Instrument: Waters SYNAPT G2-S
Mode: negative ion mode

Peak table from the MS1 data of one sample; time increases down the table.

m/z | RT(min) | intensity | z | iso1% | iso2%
367.210 | 7.35 | 2.1e3 | - | - | -
471.240 | 7.35 | 2.0e3 | - | - | -
785.332 | 7.35 | 1.3e3 | - | - | -
481.207 | 7.35 | 1.3e3 | - | - | -
237.112 | 7.35 | 9.9e2 | - | - | -
853.320 | 7.35 | 9.5e2 | - | - | -
375.183 | 7.35 | 7.6e2 | - | - | -
503.187 | 7.35 | 7.4e2 | - | - | -
808.506 | 7.35 | 5.7e2 | 1 | 38 | -
435.200 | 7.35 | 5.5e2 | - | - | -
921.304 | 7.35 | 5.2e2 | - | - | -
249.113 | 7.35 | 3.8e2 | - | - | -
473.327 | 7.37 | 2.5e3 | - | - | -
543.299 | 7.37 | 2.1e3 | 1 | 27 | -
180.973 | 7.37 | 1.9e3 | - | - | -
171.103 | 7.37 | 9.0e2 | - | - | -
540.326 | 7.37 | 7.5e2 | - | - | -
807.497 | 7.37 | 5.1e2 | - | - | -
514.891 | 7.37 | 4.5e2 | - | - | -
149.061 | 7.37 | 4.0e2 | - | - | -
773.530 | 7.37 | 3.4e2 | - | - | -
585.303 | 7.39 | 2.4e3 | 1 | 33 | -
181.124 | 7.39 | 5.3e2 | - | - | -
569.265 | 7.39 | 4.6e2 | - | - | -
238.932 | 7.39 | 4.5e2 | - | - | -
437.267 | 7.39 | 3.9e2 | - | - | -
330.880 | 7.39 | 3.7e2 | - | - | -
284.267 | 7.39 | 3.4e2 | - | - | -
127.040 | 7.39 | 3.4e2 | - | - | -
715.329 | 7.40 | 1.8e3 | 1 | 35 | -
487.305 | 7.40 | 1.6e3 | - | - | -
487.340 | 7.40 | 1.2e3 | 1 | 35 | -
371.241 | 7.40 | 7.2e2 | - | - | -
509.273 | 7.40 | 6.4e2 | - | - | -
141.093 | 7.40 | 5.8e2 | - | - | -
218.983 | 7.40 | 4.1e2 | - | - | -
185.119 | 7.40 | 4.0e2 | - | - | -
702.250 | 7.42 | 3.4e3 | - | - | -
503.337 | 7.42 | 3.1e3 | - | - | -
353.233 | 7.42 | 2.8e3 | - | - | -
